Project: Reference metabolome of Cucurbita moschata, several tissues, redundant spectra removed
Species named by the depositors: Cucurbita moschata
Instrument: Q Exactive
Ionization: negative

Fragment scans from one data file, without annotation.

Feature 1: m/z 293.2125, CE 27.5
- mz[293.212]=100
- mz[221.154]=36
- mz[236.105]=23
- mz[275.202]=20
- mz[220.146]=17
- mz[195.139]=13
- mz[223.134]=10
- mz[115.039]=9
- mz[59.013]=8
- mz[171.102]=6

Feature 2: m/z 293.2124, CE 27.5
- mz[293.212]=100
- mz[113.096]=22
- mz[57.033]=7
- mz[275.202]=5
- mz[195.138]=3
- mz[139.112]=3
- mz[59.012]=3
- mz[171.102]=3
- mz[167.107]=2
- mz[179.106]=2

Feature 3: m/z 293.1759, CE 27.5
- mz[221.154]=100
- mz[236.105]=75
- mz[220.146]=52
- mz[205.123]=10
- mz[71.013]=7
- mz[192.115]=6
- mz[293.175]=6
- mz[222.158]=6
- mz[177.091]=5
- mz[237.109]=4

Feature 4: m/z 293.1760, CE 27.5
- mz[193.159]=100
- mz[136.088]=47
- mz[293.177]=42
- mz[249.186]=31
- mz[192.115]=30
- mz[183.138]=26
- mz[275.201]=13
- mz[68.024]=11
- mz[211.133]=9
- mz[194.162]=5

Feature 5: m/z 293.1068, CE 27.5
- mz[80.964]=100
- mz[211.133]=49
- mz[293.107]=18
- mz[85.028]=3
- mz[212.137]=3
- mz[183.138]=2

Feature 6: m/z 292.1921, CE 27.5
- mz[156.139]=100
- mz[68.024]=25
- mz[221.154]=18
- mz[236.105]=14
- mz[220.147]=8
- mz[200.128]=7
- mz[275.201]=6
- mz[59.012]=4
- mz[157.141]=4
- mz[171.102]=4

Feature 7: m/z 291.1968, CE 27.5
- mz[291.197]=100
- mz[68.024]=96
- mz[121.101]=13
- mz[185.118]=12
- mz[125.096]=6
- mz[111.081]=3
- mz[197.118]=3
- mz[126.994]=2
- mz[195.138]=2

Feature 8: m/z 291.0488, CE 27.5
- mz[110.984]=100
- mz[78.958]=92
- mz[171.076]=9
- mz[71.101]=6
- mz[175.024]=5
- mz[153.066]=4
- mz[100.006]=4
- mz[83.888]=3
- mz[74.973]=3
- mz[120.042]=3

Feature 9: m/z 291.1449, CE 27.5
- mz[59.013]=100
- mz[68.024]=100
- mz[249.134]=10
- mz[71.013]=5
- mz[101.023]=5
- mz[85.028]=3
- mz[73.028]=2

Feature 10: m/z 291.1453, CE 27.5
- mz[291.145]=100
- mz[217.108]=65
- mz[155.107]=57
- mz[171.102]=56
- mz[199.097]=19
- mz[137.096]=5
- mz[59.012]=4
- mz[156.110]=3
- mz[153.091]=3
- mz[172.106]=2

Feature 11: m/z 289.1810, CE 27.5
- mz[119.086]=100
- mz[289.181]=98
- mz[125.096]=18
- mz[233.154]=8
- mz[120.089]=4
- mz[97.065]=3
- mz[245.191]=3
- mz[109.065]=2
- mz[65.038]=2
- mz[123.080]=2

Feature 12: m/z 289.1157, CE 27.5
- mz[78.958]=100
- mz[96.968]=86
- mz[131.082]=27
- mz[132.029]=19
- mz[271.104]=15
- mz[186.973]=14
- mz[88.039]=10
- mz[228.983]=10
- mz[115.003]=8
- mz[173.103]=7

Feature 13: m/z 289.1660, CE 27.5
- mz[59.013]=100
- mz[289.166]=96
- mz[111.044]=50
- mz[109.065]=49
- mz[85.028]=48
- mz[83.049]=19
- mz[69.033]=19
- mz[57.033]=9
- mz[87.007]=7
- mz[215.129]=6

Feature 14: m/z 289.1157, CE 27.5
- mz[78.958]=100
- mz[96.968]=86
- mz[131.082]=27
- mz[132.029]=19
- mz[271.104]=15
- mz[186.973]=14
- mz[88.039]=10
- mz[228.983]=10
- mz[115.003]=8
- mz[173.103]=7

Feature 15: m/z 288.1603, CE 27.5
- mz[288.161]=100
- mz[134.024]=40
- mz[136.039]=38
- mz[119.086]=11
- mz[135.032]=8
- mz[176.035]=6
- mz[108.044]=4
- mz[109.065]=4
- mz[109.028]=4
- mz[245.192]=3

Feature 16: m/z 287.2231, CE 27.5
- mz[287.223]=100
- mz[241.217]=23
- mz[239.201]=10
- mz[211.207]=9
- mz[59.012]=3
- mz[243.175]=3
- mz[242.220]=2
- mz[57.033]=1
- mz[125.023]=1
- mz[93.033]=1

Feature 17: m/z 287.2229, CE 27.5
- mz[287.223]=100
- mz[127.112]=3
- mz[269.213]=3
- mz[243.175]=2
- mz[113.096]=2
- mz[285.207]=2
- mz[241.217]=1
- mz[79.956]=1
- mz[59.012]=1
- mz[143.107]=1

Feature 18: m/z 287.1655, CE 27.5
- mz[287.165]=100
- mz[243.175]=34
- mz[109.065]=10
- mz[59.013]=9
- mz[95.049]=8
- mz[189.128]=8
- mz[123.081]=6
- mz[121.065]=5
- mz[149.096]=4
- mz[107.049]=3

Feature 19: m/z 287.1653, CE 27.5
- mz[181.123]=100
- mz[287.165]=30
- mz[117.070]=29
- mz[153.128]=28
- mz[182.127]=5
- mz[59.012]=4
- mz[125.096]=4
- mz[97.065]=3
- mz[115.054]=2

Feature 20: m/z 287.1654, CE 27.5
- mz[287.165]=100
- mz[243.175]=36
- mz[109.065]=11
- mz[123.080]=8
- mz[95.049]=8
- mz[189.128]=7
- mz[59.013]=6
- mz[149.096]=6
- mz[121.065]=4
- mz[107.049]=3

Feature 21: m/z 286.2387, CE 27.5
- mz[286.239]=100
- mz[117.070]=5
- mz[240.233]=3
- mz[74.060]=2
- mz[242.213]=2
- mz[70.028]=1
- mz[118.050]=1
- mz[268.228]=1
- mz[159.102]=1
- mz[59.013]=1

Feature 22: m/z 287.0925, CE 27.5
- mz[287.092]=100
- mz[255.066]=16
- mz[240.042]=8
- mz[156.988]=6
- mz[241.050]=5
- mz[199.076]=4
- mz[227.071]=4
- mz[122.060]=3
- mz[258.053]=3
- mz[120.081]=3

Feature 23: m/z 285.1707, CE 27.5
- mz[211.133]=100
- mz[183.138]=8
- mz[212.137]=6
- mz[285.170]=3
- mz[193.123]=2

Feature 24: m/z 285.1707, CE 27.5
- mz[211.133]=100
- mz[153.127]=9
- mz[197.118]=7
- mz[183.138]=7
- mz[123.044]=6
- mz[212.137]=4
- mz[59.012]=3
- mz[193.123]=2
- mz[179.107]=2

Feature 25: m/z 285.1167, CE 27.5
- mz[285.117]=100
- mz[197.027]=33
- mz[230.025]=10
- mz[198.035]=9
- mz[183.012]=2
- mz[267.107]=2
- mz[211.133]=1
- mz[216.009]=1
- mz[79.956]=1
- mz[184.019]=1

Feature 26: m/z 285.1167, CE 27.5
- mz[285.116]=100
- mz[197.027]=40
- mz[230.025]=8
- mz[183.011]=6
- mz[198.034]=6
- mz[184.019]=2
- mz[211.134]=2
- mz[216.009]=1
- mz[79.956]=1
- mz[211.043]=1

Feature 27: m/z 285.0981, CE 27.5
- mz[59.013]=100
- mz[89.023]=86
- mz[71.013]=61
- mz[119.034]=31
- mz[101.023]=27
- mz[113.023]=21
- mz[179.055]=15
- mz[123.044]=12
- mz[85.028]=11
- mz[72.992]=7

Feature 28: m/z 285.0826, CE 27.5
- mz[105.018]=100
- mz[61.987]=57
- mz[72.992]=35
- mz[71.012]=33
- mz[87.008]=30
- mz[123.044]=29
- mz[89.023]=24
- mz[96.008]=24
- mz[97.028]=24
- mz[82.028]=22

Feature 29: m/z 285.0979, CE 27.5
- mz[123.044]=100
- mz[95.049]=6
- mz[71.012]=3
- mz[124.047]=3

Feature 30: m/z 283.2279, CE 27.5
- mz[283.228]=100
- mz[155.107]=17
- mz[265.217]=16
- mz[59.012]=3
- mz[127.112]=3
- mz[281.211]=1
- mz[136.112]=1
- mz[266.220]=1
- mz[71.013]=1
- mz[156.110]=1

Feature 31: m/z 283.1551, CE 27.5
- mz[241.144]=100
- mz[59.012]=30
- mz[223.133]=10
- mz[242.147]=5
- mz[283.155]=5
- mz[195.139]=4
- mz[83.049]=4

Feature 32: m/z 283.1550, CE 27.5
- mz[59.013]=100
- mz[241.144]=58
- mz[209.118]=9
- mz[70.978]=6
- mz[223.133]=6
- mz[83.049]=5
- mz[167.034]=5
- mz[283.156]=4
- mz[253.089]=3
- mz[195.139]=3

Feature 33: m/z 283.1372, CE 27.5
- mz[283.137]=100
- mz[197.027]=30
- mz[183.011]=12
- mz[198.035]=9
- mz[230.025]=8
- mz[184.019]=3
- mz[216.009]=2
- mz[79.956]=1

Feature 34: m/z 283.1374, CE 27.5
- mz[283.137]=100
- mz[197.027]=22
- mz[183.011]=19
- mz[198.035]=5
- mz[184.019]=5
- mz[230.025]=3
- mz[216.009]=2
- mz[79.956]=1
- mz[170.003]=1

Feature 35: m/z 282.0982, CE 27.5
- mz[176.056]=100
- mz[74.023]=67
- mz[282.098]=57
- mz[96.044]=27
- mz[116.034]=17
- mz[123.044]=6
- mz[94.029]=4
- mz[158.045]=4
- mz[59.012]=3
- mz[73.028]=3

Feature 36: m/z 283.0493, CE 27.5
- mz[102.985]=100
- mz[58.995]=23
- mz[283.049]=19
- mz[71.013]=11
- mz[87.007]=11
- mz[59.013]=8
- mz[249.062]=6
- mz[161.044]=6
- mz[101.023]=5
- mz[85.028]=5

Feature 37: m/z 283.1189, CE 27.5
- mz[59.013]=100
- mz[179.107]=70
- mz[265.087]=14
- mz[209.117]=13
- mz[253.087]=11
- mz[93.034]=10
- mz[131.049]=8
- mz[265.144]=8
- mz[111.044]=7
- mz[247.134]=6

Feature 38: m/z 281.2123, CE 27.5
- mz[281.212]=100
- mz[181.123]=33
- mz[263.201]=30
- mz[59.012]=5
- mz[113.096]=3
- mz[264.205]=2
- mz[182.126]=2
- mz[57.033]=1
- mz[163.114]=1
- mz[81.980]=1

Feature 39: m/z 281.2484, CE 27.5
- mz[281.248]=100
- mz[69.994]=1

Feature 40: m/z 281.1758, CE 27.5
- mz[263.165]=100
- mz[281.176]=98
- mz[171.102]=34
- mz[59.012]=32
- mz[97.028]=29
- mz[109.065]=25
- mz[219.175]=20
- mz[167.107]=19
- mz[85.029]=12
- mz[137.096]=10

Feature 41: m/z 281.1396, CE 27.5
- mz[281.140]=100
- mz[237.149]=58
- mz[171.117]=44
- mz[123.081]=39
- mz[87.007]=25
- mz[193.050]=25
- mz[134.036]=23
- mz[83.049]=20
- mz[57.033]=19
- mz[201.128]=17

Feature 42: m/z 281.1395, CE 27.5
- mz[239.129]=100
- mz[137.096]=40
- mz[59.013]=22
- mz[281.140]=9
- mz[119.085]=9
- mz[177.128]=9
- mz[240.132]=7
- mz[221.118]=7
- mz[57.033]=6
- mz[235.134]=5

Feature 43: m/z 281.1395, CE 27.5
- mz[239.129]=100
- mz[137.096]=47
- mz[59.013]=25
- mz[57.033]=7
- mz[221.118]=6
- mz[119.086]=5
- mz[177.128]=5
- mz[240.132]=5
- mz[281.139]=4
- mz[121.065]=3

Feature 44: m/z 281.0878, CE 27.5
- mz[150.041]=100
- mz[176.055]=84
- mz[74.024]=79
- mz[101.023]=41
- mz[133.050]=40
- mz[71.013]=40
- mz[59.012]=39
- mz[96.044]=36
- mz[85.028]=30
- mz[133.015]=28

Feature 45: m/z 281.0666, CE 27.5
- mz[193.050]=100
- mz[134.036]=85
- mz[87.007]=19
- mz[117.034]=9
- mz[149.060]=9
- mz[105.018]=8
- mz[178.026]=5
- mz[194.053]=4
- mz[135.039]=4
- mz[89.038]=3

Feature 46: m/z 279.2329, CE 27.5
- mz[279.233]=100
- mz[96.959]=4
- mz[59.013]=2
- mz[265.074]=1
- mz[71.013]=1

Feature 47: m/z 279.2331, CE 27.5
- mz[279.233]=100
- mz[69.289]=4
- mz[59.013]=1

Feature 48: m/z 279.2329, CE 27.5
- mz[279.233]=100
- mz[69.639]=1
- mz[59.012]=1
- mz[261.222]=1

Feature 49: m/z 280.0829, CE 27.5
- mz[164.071]=100
- mz[109.016]=96
- mz[244.061]=72
- mz[147.044]=34
- mz[176.071]=17
- mz[72.008]=16
- mz[262.072]=14
- mz[118.065]=10
- mz[71.013]=7
- mz[99.008]=7

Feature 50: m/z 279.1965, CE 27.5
- mz[279.197]=100
- mz[181.123]=28
- mz[209.118]=14
- mz[261.186]=14
- mz[59.013]=4
- mz[242.115]=3
- mz[217.195]=2
- mz[69.033]=2
- mz[111.080]=2
- mz[71.012]=2

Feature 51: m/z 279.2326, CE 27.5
- mz[279.233]=100
- mz[59.012]=1
- mz[96.959]=1
- mz[261.223]=1

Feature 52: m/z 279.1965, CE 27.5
- mz[279.196]=100
- mz[99.080]=22
- mz[195.138]=4
- mz[96.959]=4
- mz[59.012]=3
- mz[57.033]=3
- mz[167.107]=3
- mz[235.206]=3
- mz[261.186]=3
- mz[125.096]=2

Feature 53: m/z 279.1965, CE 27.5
- mz[261.186]=100
- mz[279.197]=83
- mz[171.102]=59
- mz[221.154]=34
- mz[107.085]=25
- mz[235.170]=9
- mz[59.012]=8
- mz[262.190]=7
- mz[217.195]=7
- mz[69.926]=6

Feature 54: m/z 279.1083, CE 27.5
- mz[279.108]=100
- mz[59.012]=53
- mz[117.055]=44
- mz[89.023]=31
- mz[71.012]=28
- mz[99.044]=23
- mz[101.023]=19
- mz[113.023]=15
- mz[119.034]=12
- mz[71.049]=8

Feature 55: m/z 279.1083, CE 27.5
- mz[279.108]=100
- mz[59.013]=54
- mz[117.055]=45
- mz[89.023]=32
- mz[71.013]=30
- mz[99.044]=24
- mz[101.023]=22
- mz[119.034]=12
- mz[113.023]=11
- mz[71.049]=8

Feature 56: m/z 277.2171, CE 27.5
- mz[277.217]=100
- mz[59.012]=3
- mz[146.081]=2
- mz[71.012]=1
- mz[233.227]=1
- mz[121.028]=1
- mz[147.044]=1
- mz[275.202]=1
- mz[91.875]=1

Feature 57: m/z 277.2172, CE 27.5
- mz[277.217]=100
- mz[59.013]=4
- mz[71.012]=1
- mz[275.201]=1
- mz[205.158]=1
- mz[233.226]=1
- mz[127.076]=1
- mz[233.190]=1

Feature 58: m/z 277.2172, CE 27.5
- mz[277.217]=100
- mz[59.013]=5
- mz[205.159]=2
- mz[71.013]=1
- mz[127.076]=1
- mz[233.227]=1

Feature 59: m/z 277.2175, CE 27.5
- mz[277.217]=100
- mz[59.012]=7
- mz[121.028]=6
- mz[205.159]=1
- mz[115.039]=1
- mz[233.192]=1
- mz[250.157]=1
- mz[259.207]=1
- mz[71.013]=1
- mz[68.024]=1

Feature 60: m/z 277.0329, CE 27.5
- mz[96.968]=100
- mz[78.958]=49
- mz[119.049]=21
- mz[259.074]=5
- mz[128.034]=3
- mz[162.055]=3
- mz[54.076]=2
- mz[86.944]=2
